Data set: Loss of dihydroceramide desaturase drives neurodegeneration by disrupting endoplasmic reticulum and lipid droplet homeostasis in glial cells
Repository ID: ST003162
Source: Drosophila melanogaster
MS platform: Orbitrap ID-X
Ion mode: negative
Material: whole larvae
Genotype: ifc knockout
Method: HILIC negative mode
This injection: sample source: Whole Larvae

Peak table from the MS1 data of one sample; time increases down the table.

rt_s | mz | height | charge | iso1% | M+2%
60 | 660.462 | 1.4e5 | 1 | 43 | -
60 | 202.071 | 1.3e5 | - | - | -
60 | 88.040 | 1.2e5 | - | - | -
60 | 136.943 | 9.8e4 | - | - | -
60 | 130.087 | 8.6e4 | - | - | -
60 | 119.025 | 4.8e4 | - | - | -
60 | 697.293 | 4.5e4 | - | - | -
60 | 96.978 | 3.0e4 | - | - | -
60 | 88.004 | 2.9e4 | - | - | -
60 | 109.942 | 2.6e4 | - | - | -
60 | 153.023 | 1.9e4 | - | - | -
61 | 178.051 | 1.8e5 | - | - | -
61 | 569.274 | 8.2e4 | - | - | -
61 | 527.433 | 7.6e4 | 1 | 45 | -
61 | 297.047 | 6.3e4 | - | - | -
61 | 553.412 | 6.2e4 | 1 | 20 | -
61 | 593.275 | 5.4e4 | - | - | -
61 | 743.545 | 5.2e4 | - | - | -
61 | 595.290 | 4.5e4 | - | - | -
61 | 538.522 | 4.2e4 | 1 | 31 | -
61 | 739.513 | 3.7e4 | - | - | -
61 | 499.401 | 3.5e4 | - | - | -
61 | 169.087 | 3.4e4 | - | - | -
61 | 314.078 | 3.3e4 | - | - | -
61 | 357.214 | 2.4e4 | - | - | -
61 | 160.044 | 2.3e4 | - | - | -
61 | 525.382 | 2.3e4 | - | - | -
61 | 300.193 | 2.0e4 | - | - | -
61 | 279.126 | 1.8e4 | - | - | -
61 | 735.615 | 1.7e4 | - | - | -
61 | 214.145 | 1.6e4 | - | - | -
61 | 684.463 | 1.6e4 | - | - | -
61 | 373.045 | 1.3e4 | - | - | -
61 | 227.104 | 1.3e4 | - | - | -
61 | 567.427 | 1.5e5 | 1 | 45 | -
61 | 525.417 | 1.3e5 | 1 | 34 | -
61 | 569.442 | 1.2e5 | 1 | 33 | -
61 | 173.118 | 1.2e5 | - | - | -
61 | 143.071 | 7.5e4 | - | - | -
61 | 293.151 | 6.6e4 | - | - | -
61 | 551.397 | 5.3e4 | - | - | -
61 | 138.031 | 4.8e4 | - | - | -
61 | 273.171 | 4.0e4 | - | - | -
61 | 550.413 | 3.9e4 | - | - | -
61 | 155.002 | 3.8e4 | - | - | -
61 | 367.103 | 3.4e4 | - | - | -
61 | 189.090 | 3.2e4 | - | - | -
61 | 172.063 | 3.1e4 | - | - | -
61 | 265.120 | 3.1e4 | - | - | -
61 | 393.278 | 2.5e4 | - | - | -
61 | 585.509 | 2.5e4 | - | - | -
61 | 387.224 | 2.3e4 | - | - | -
61 | 137.036 | 1.9e4 | - | - | -
61 | 633.435 | 1.6e4 | - | - | -
61 | 115.042 | 1.5e4 | - | - | -
61 | 70.817 | 1.4e4 | - | - | -
62 | 400.307 | 1.6e5 | 1 | 23 | -
62 | 313.078 | 1.3e5 | - | - | -
62 | 185.082 | 8.1e4 | - | - | -
62 | 295.130 | 7.6e4 | - | - | -
62 | 103.040 | 6.5e4 | - | - | -
62 | 141.021 | 6.4e4 | - | - | -
62 | 384.312 | 5.3e4 | 1 | 30 | -
62 | 336.327 | 3.7e4 | - | - | -
62 | 257.240 | 3.2e4 | - | - | -
62 | 243.160 | 2.9e4 | - | - | -
62 | 661.530 | 2.6e4 | - | - | -
62 | 121.076 | 2.3e4 | - | - | -
62 | 159.066 | 1.8e4 | - | - | -
62 | 393.204 | 1.8e4 | - | - | -
62 | 220.147 | 1.6e4 | - | - | -
62 | 127.040 | 1.6e4 | - | - | -
62 | 70.816 | 1.6e4 | - | - | -
62 | 315.075 | 1.6e4 | - | - | -
62 | 94.013 | 1.5e4 | - | - | -
62 | 389.291 | 1.3e5 | 1 | 23 | -
62 | 241.120 | 7.2e4 | 1 | 16 | 17
62 | 173.489 | 6.8e4 | - | - | -
62 | 224.028 | 6.3e4 | - | - | -
62 | 275.104 | 5.5e4 | - | - | -
62 | 741.529 | 4.7e4 | - | - | -
62 | 295.122 | 4.3e4 | - | - | -
62 | 233.155 | 3.7e4 | - | - | -
62 | 237.125 | 3.1e4 | - | - | -
62 | 220.065 | 2.8e4 | - | - | -
62 | 372.275 | 2.8e4 | - | - | -
62 | 149.028 | 2.7e4 | - | - | -
62 | 403.306 | 2.5e4 | - | - | -
62 | 698.295 | 2.3e4 | - | - | -
62 | 543.427 | 1.8e4 | - | - | -
62 | 118.059 | 1.6e4 | - | - | -
62 | 125.097 | 1.5e4 | - | - | -
62 | 193.087 | 1.5e4 | - | - | -
62 | 299.026 | 1.4e4 | - | - | -
62 | 337.330 | 1.4e4 | - | - | -
62 | 337.142 | 1.4e4 | - | - | -
62 | 261.088 | 1.3e4 | - | - | -
62 | 356.234 | 1.3e4 | - | - | -
62 | 583.494 | 1.3e4 | - | - | -
63 | 203.129 | 5.0e4 | - | - | -
63 | 200.093 | 3.8e4 | - | - | -
63 | 218.986 | 1.8e4 | - | - | -
63 | 134.061 | 1.5e4 | - | - | -
63 | 688.493 | 7.3e4 | 1 | 58 | -
63 | 188.093 | 5.4e4 | - | - | -
63 | 192.067 | 2.6e4 | - | - | -
63 | 570.447 | 2.4e4 | - | - | -
63 | 216.124 | 1.9e4 | - | - | -
63 | 259.130 | 1.8e4 | - | - | -
64 | 101.061 | 2.1e5 | - | - | -
64 | 133.051 | 1.6e5 | - | - | -
64 | 190.055 | 1.4e5 | - | - | -
64 | 183.091 | 7.2e4 | - | - | -
64 | 240.059 | 7.0e4 | - | - | -
64 | 241.057 | 4.2e4 | - | - | -
64 | 156.067 | 1.8e4 | - | - | -
64 | 158.082 | 5.3e4 | - | - | -
64 | 221.104 | 4.8e4 | - | - | -
64 | 96.977 | 3.1e4 | - | - | -
64 | 487.322 | 3.0e4 | - | - | -
64 | 224.032 | 2.5e4 | - | - | -
64 | 844.572 | 7.4e4 | 1 | 51 | -
64 | 846.588 | 5.5e4 | 1 | 57 | 18
64 | 367.189 | 4.0e4 | - | - | -
64 | 153.067 | 3.0e4 | - | - | -
64 | 265.108 | 2.2e4 | - | - | -
64 | 235.171 | 1.8e4 | - | - | -
64 | 816.578 | 1.7e4 | - | - | -
64 | 383.193 | 1.7e4 | - | - | -
64 | 371.030 | 1.7e4 | - | - | -
64 | 662.533 | 1.4e4 | - | - | -
65 | 275.187 | 8.7e4 | 1 | 19 | -
65 | 794.544 | 3.0e4 | - | - | -
65 | 633.497 | 2.5e4 | 1 | 37 | -
65 | 343.198 | 2.4e4 | - | - | -
65 | 287.223 | 2.3e4 | - | - | -
65 | 285.055 | 2.1e4 | - | - | -
65 | 149.010 | 1.2e5 | - | - | -
65 | 159.103 | 9.3e4 | - | - | -
65 | 202.102 | 1.6e4 | - | - | -
65 | 102.064 | 1.5e4 | - | - | -
66 | 323.163 | 1.5e4 | - | - | -
66 | 764.510 | 1.9e5 | 1 | 46 | 12
66 | 816.542 | 1.8e5 | 1 | 42 | -
66 | 844.574 | 7.6e4 | - | - | -
66 | 842.556 | 3.2e4 | 1 | 41 | -
66 | 771.531 | 2.3e4 | 1 | 52 | -
66 | 788.546 | 2.1e4 | - | - | -
66 | 799.561 | 1.9e4 | - | - | -
66 | 745.514 | 1.5e4 | - | - | -
66 | 806.556 | 1.4e4 | - | - | -
67 | 149.010 | 1.8e5 | - | - | -
67 | 284.125 | 6.8e4 | 1 | 15 | -
67 | 166.040 | 5.3e4 | - | - | -
67 | 736.477 | 3.6e4 | 1 | 51 | -
67 | 762.493 | 3.4e4 | 1 | 49 | -
67 | 161.078 | 2.3e4 | - | - | -
67 | 163.113 | 2.3e4 | - | - | -
67 | 120.012 | 1.8e4 | - | - | -
67 | 225.062 | 1.8e4 | - | - | -
67 | 788.510 | 1.4e4 | - | - | -
67 | 91.022 | 1.5e5 | - | - | -
67 | 131.035 | 1.4e5 | - | - | -
67 | 88.040 | 1.1e5 | - | - | -
67 | 101.024 | 3.7e4 | - | - | -
67 | 332.125 | 3.3e4 | - | - | -
67 | 145.043 | 2.4e4 | - | - | -
67 | 773.548 | 1.9e4 | - | - | -
67 | 150.009 | 1.8e4 | - | - | -
67 | 123.034 | 1.8e4 | - | - | -
67 | 189.032 | 1.7e4 | - | - | -
67 | 328.188 | 1.4e4 | - | - | -
68 | 792.541 | 1.6e5 | 1 | 48 | 11
68 | 146.028 | 1.4e5 | 1 | 5 | -
68 | 147.066 | 8.2e4 | - | - | -
68 | 142.051 | 6.3e4 | - | - | -
68 | 762.495 | 3.1e4 | - | - | -
68 | 235.109 | 2.5e4 | - | - | -
68 | 227.104 | 2.2e4 | - | - | -
68 | 98.061 | 2.0e4 | - | - | -
68 | 847.594 | 1.5e4 | - | - | -
68 | 83.025 | 2.0e5 | - | - | -
68 | 765.514 | 5.9e4 | - | - | -
68 | 261.125 | 4.9e4 | - | - | -
68 | 141.021 | 4.4e4 | - | - | -
68 | 471.188 | 1.5e4 | - | - | -
68 | 185.072 | 1.4e4 | - | - | -
69 | 193.062 | 5.3e4 | - | - | -
69 | 231.135 | 4.5e4 | - | - | -
69 | 174.023 | 2.9e4 | - | - | -
69 | 736.479 | 2.3e4 | - | - | -
69 | 114.069 | 2.0e4 | - | - | -
69 | 821.578 | 1.8e4 | - | - | -
69 | 165.056 | 1.5e4 | - | - | -
69 | 481.314 | 1.3e4 | - | - | -
69 | 74.991 | 1.7e4 | - | - | -
70 | 791.530 | 7.0e4 | - | - | -
70 | 159.031 | 1.4e4 | - | - | -
70 | 78.959 | 1.3e4 | - | - | -
70 | 92.027 | 1.7e5 | 1 | 7 | -
70 | 136.017 | 1.2e5 | - | - | -
70 | 321.147 | 6.1e4 | - | - | -
70 | 141.021 | 5.6e4 | - | - | -
70 | 480.310 | 4.0e4 | - | - | -
70 | 229.145 | 3.5e4 | - | - | -
70 | 82.030 | 2.8e4 | - | - | -
70 | 108.022 | 2.0e4 | - | - | -
70 | 133.041 | 1.8e4 | - | - | -
70 | 245.093 | 1.4e4 | - | - | -
70 | 337.093 | 1.4e4 | - | - | -
70 | 127.051 | 1.3e4 | - | - | -
71 | 476.279 | 1.8e5 | 1 | 21 | -
71 | 160.070 | 9.4e4 | 2 | 18 | -
71 | 513.081 | 6.6e4 | 1 | 22 | -
71 | 191.129 | 5.2e4 | - | - | -
71 | 74.025 | 4.5e4 | - | - | -
71 | 156.067 | 3.4e4 | - | - | -
71 | 147.085 | 3.3e4 | - | - | -
71 | 186.077 | 2.9e4 | - | - | -
71 | 136.040 | 1.9e4 | - | - | -
71 | 132.020 | 1.9e4 | - | - | -
71 | 716.523 | 1.4e4 | - | - | -
71 | 76.970 | 1.1e5 | - | - | -
71 | 85.030 | 9.4e4 | - | - | -
71 | 157.052 | 3.1e4 | - | - | -
71 | 174.077 | 2.0e4 | - | - | -
71 | 125.024 | 1.8e4 | - | - | -
71 | 116.025 | 6.9e4 | - | - | -
71 | 202.088 | 2.2e4 | - | - | -
71 | 225.008 | 1.3e4 | - | - | -
72 | 117.056 | 2.0e5 | 1 | 7 | -
72 | 201.125 | 7.0e4 | - | - | -
72 | 276.055 | 4.7e4 | - | - | -
72 | 145.087 | 4.2e4 | - | - | -
72 | 202.108 | 3.9e4 | - | - | -
72 | 232.119 | 3.8e4 | - | - | -
72 | 106.041 | 3.7e4 | - | - | -
72 | 714.510 | 3.3e4 | - | - | -
72 | 168.030 | 3.2e4 | - | - | -
72 | 175.098 | 2.8e4 | - | - | -
72 | 192.103 | 2.7e4 | - | - | -
72 | 474.263 | 1.8e4 | - | - | -
72 | 159.031 | 1.7e4 | - | - | -
72 | 116.018 | 1.6e4 | - | - | -
72 | 199.061 | 1.3e4 | - | - | -
72 | 113.024 | 1.3e4 | - | - | -
72 | 433.114 | 8.4e4 | 1 | 28 | -
72 | 98.025 | 8.1e4 | - | - | -
72 | 107.025 | 3.9e4 | - | - | -
72 | 137.036 | 3.5e4 | - | - | -
72 | 96.978 | 3.4e4 | - | - | -
72 | 73.012 | 1.9e4 | - | - | -
72 | 110.025 | 1.9e4 | - | - | -
72 | 150.056 | 1.8e4 | - | - | -
72 | 112.004 | 1.7e4 | - | - | -
72 | 136.052 | 1.6e4 | - | - | -
72 | 161.046 | 1.5e4 | - | - | -
72 | 412.163 | 1.4e4 | - | - | -
73 | 167.035 | 1.9e5 | 1 | 10 | -
73 | 191.083 | 1.3e5 | 1 | 10 | -
73 | 222.044 | 1.3e5 | - | - | -
73 | 162.023 | 5.6e4 | - | - | -
73 | 378.177 | 3.4e4 | - | - | -
73 | 319.133 | 2.4e4 | - | - | -
73 | 192.034 | 1.5e4 | - | - | -
73 | 115.040 | 1.2e5 | - | - | -
73 | 270.110 | 9.1e4 | - | - | -
73 | 582.342 | 7.7e4 | - | - | -
73 | 554.309 | 6.3e4 | 1 | 33 | -
73 | 202.071 | 6.3e4 | - | - | -
73 | 202.051 | 6.3e4 | - | - | -
73 | 188.093 | 4.9e4 | - | - | -
73 | 204.096 | 3.5e4 | - | - | -
73 | 202.089 | 3.3e4 | - | - | -
73 | 222.114 | 3.1e4 | - | - | -
73 | 190.051 | 2.8e4 | - | - | -
73 | 120.057 | 2.6e4 | - | - | -
73 | 580.322 | 2.6e4 | - | - | -
73 | 163.061 | 2.5e4 | - | - | -
73 | 200.093 | 2.0e4 | - | - | -
73 | 164.072 | 1.9e4 | - | - | -
73 | 96.009 | 1.8e4 | - | - | -
73 | 205.104 | 1.7e4 | - | - | -
73 | 102.020 | 1.6e4 | - | - | -
73 | 358.198 | 1.6e4 | - | - | -
74 | 88.040 | 2.0e5 | - | - | -
74 | 254.698 | 1.5e5 | - | - | -
74 | 187.109 | 1.0e5 | - | - | -
74 | 78.959 | 9.9e4 | - | - | -
74 | 213.125 | 9.7e4 | - | - | -
74 | 169.075 | 9.7e4 | - | - | -
74 | 217.119 | 8.5e4 | - | - | -
74 | 556.327 | 8.5e4 | 1 | 30 | -
74 | 355.097 | 8.3e4 | - | - | -
74 | 339.157 | 7.7e4 | - | - | -
74 | 134.047 | 7.1e4 | - | - | -
74 | 244.130 | 7.0e4 | - | - | -
74 | 487.649 | 5.7e4 | - | - | -
74 | 201.113 | 5.2e4 | - | - | -
74 | 146.082 | 5.2e4 | - | - | -
74 | 243.081 | 4.9e4 | - | - | -
74 | 344.035 | 4.5e4 | - | - | -
74 | 500.659 | 4.4e4 | 2 | 41 | -
74 | 173.488 | 4.3e4 | - | - | -
74 | 157.052 | 4.1e4 | - | - | -
74 | 400.220 | 4.0e4 | - | - | -
74 | 179.046 | 3.6e4 | - | - | -
74 | 258.146 | 3.3e4 | - | - | -
74 | 202.086 | 3.3e4 | - | - | -
74 | 145.051 | 3.2e4 | - | - | -
74 | 293.116 | 2.9e4 | - | - | -
74 | 315.023 | 2.9e4 | - | - | -
74 | 201.071 | 2.6e4 | - | - | -
74 | 226.055 | 2.5e4 | - | - | -
74 | 99.045 | 2.5e4 | - | - | -
74 | 204.088 | 2.4e4 | - | - | -
74 | 201.088 | 2.4e4 | - | - | -
74 | 176.039 | 1.9e4 | - | - | -
74 | 202.062 | 1.8e4 | - | - | -
74 | 274.094 | 1.8e4 | - | - | -
74 | 229.072 | 1.5e4 | - | - | -
74 | 245.139 | 1.3e4 | - | - | -
74 | 425.110 | 1.3e4 | - | - | -
74 | 208.098 | 1.8e5 | 1 | 12 | -
74 | 208.062 | 1.5e5 | 1 | 14 | -
74 | 160.061 | 1.4e5 | - | - | -
74 | 130.051 | 1.1e5 | - | - | -
74 | 199.098 | 9.0e4 | - | - | -
74 | 96.970 | 7.3e4 | - | - | -
74 | 173.489 | 6.8e4 | - | - | -
74 | 437.214 | 6.0e4 | - | - | -
74 | 221.093 | 5.2e4 | - | - | -
74 | 356.244 | 5.1e4 | - | - | -
74 | 316.121 | 4.4e4 | - | - | -
74 | 268.094 | 4.0e4 | - | - | -
74 | 337.142 | 4.0e4 | - | - | -
74 | 222.077 | 3.2e4 | - | - | -
74 | 267.146 | 2.8e4 | - | - | -
74 | 71.014 | 2.8e4 | - | - | -
74 | 357.089 | 2.7e4 | - | - | -
74 | 243.124 | 2.5e4 | - | - | -
74 | 324.194 | 2.4e4 | - | - | -
74 | 217.108 | 2.2e4 | - | - | -
74 | 107.050 | 1.9e4 | - | - | -
74 | 215.104 | 1.9e4 | - | - | -
74 | 388.172 | 1.8e4 | - | - | -
74 | 313.099 | 1.8e4 | - | - | -
74 | 284.162 | 1.6e4 | - | - | -
74 | 112.040 | 1.6e4 | - | - | -
74 | 407.220 | 1.6e4 | - | - | -
74 | 165.032 | 1.6e4 | - | - | -
74 | 409.236 | 1.3e4 | - | - | -
75 | 129.019 | 5.3e4 | - | - | -
75 | 179.035 | 4.3e4 | - | - | -
75 | 284.114 | 3.0e4 | - | - | -
75 | 101.024 | 2.9e4 | - | - | -
75 | 259.130 | 2.5e4 | - | - | -
75 | 189.077 | 1.4e4 | - | - | -
75 | 181.051 | 5.1e4 | - | - | -
75 | 116.035 | 3.6e4 | - | - | -
75 | 221.012 | 3.6e4 | - | - | -
75 | 123.045 | 2.7e4 | - | - | -
75 | 147.030 | 2.6e4 | - | - | -
75 | 135.027 | 2.1e4 | - | - | -
75 | 115.021 | 2.1e4 | - | - | -
75 | 169.098 | 1.7e4 | - | - | -
75 | 455.319 | 1.7e4 | - | - | -
75 | 291.104 | 2.2e4 | - | - | -
75 | 119.035 | 2.1e4 | - | - | -
75 | 715.509 | 1.5e4 | - | - | -
75 | 100.004 | 1.5e4 | - | - | -
75 | 195.079 | 1.5e4 | - | - | -
75 | 155.046 | 1.3e4 | - | - | -
76 | 292.100 | 1.0e5 | 1 | 11 | -
76 | 224.057 | 6.1e4 | - | - | -
76 | 171.066 | 3.9e4 | - | - | -
76 | 323.125 | 1.7e4 | - | - | -
76 | 127.076 | 1.4e4 | - | - | -
76 | 146.046 | 3.4e4 | - | - | -
76 | 110.976 | 2.8e4 | - | - | -
77 | 114.020 | 3.3e4 | - | - | -
77 | 185.022 | 1.7e5 | - | - | -
77 | 173.082 | 7.9e4 | 1 | 9 | -
77 | 230.059 | 2.9e4 | - | - | -
77 | 215.056 | 1.3e4 | - | - | -
78 | 141.031 | 2.7e4 | - | - | -
78 | 155.010 | 1.8e4 | - | - | -
78 | 97.041 | 9.9e4 | 1 | 5 | -
78 | 147.030 | 2.6e4 | - | - | -
78 | 154.026 | 1.4e4 | - | - | -
79 | 141.021 | 2.7e4 | - | - | -
79 | 686.479 | 1.4e4 | - | - | -
79 | 76.970 | 6.7e4 | - | - | -
80 | 144.046 | 1.2e5 | - | - | -
80 | 342.229 | 1.3e4 | - | - | -
80 | 818.558 | 5.5e4 | - | - | -
80 | 792.541 | 3.7e4 | 1 | 44 | 17
80 | 179.056 | 1.9e4 | - | - | -
80 | 820.568 | 1.5e4 | 1 | 40 | 20
81 | 791.530 | 2.9e4 | - | - | -
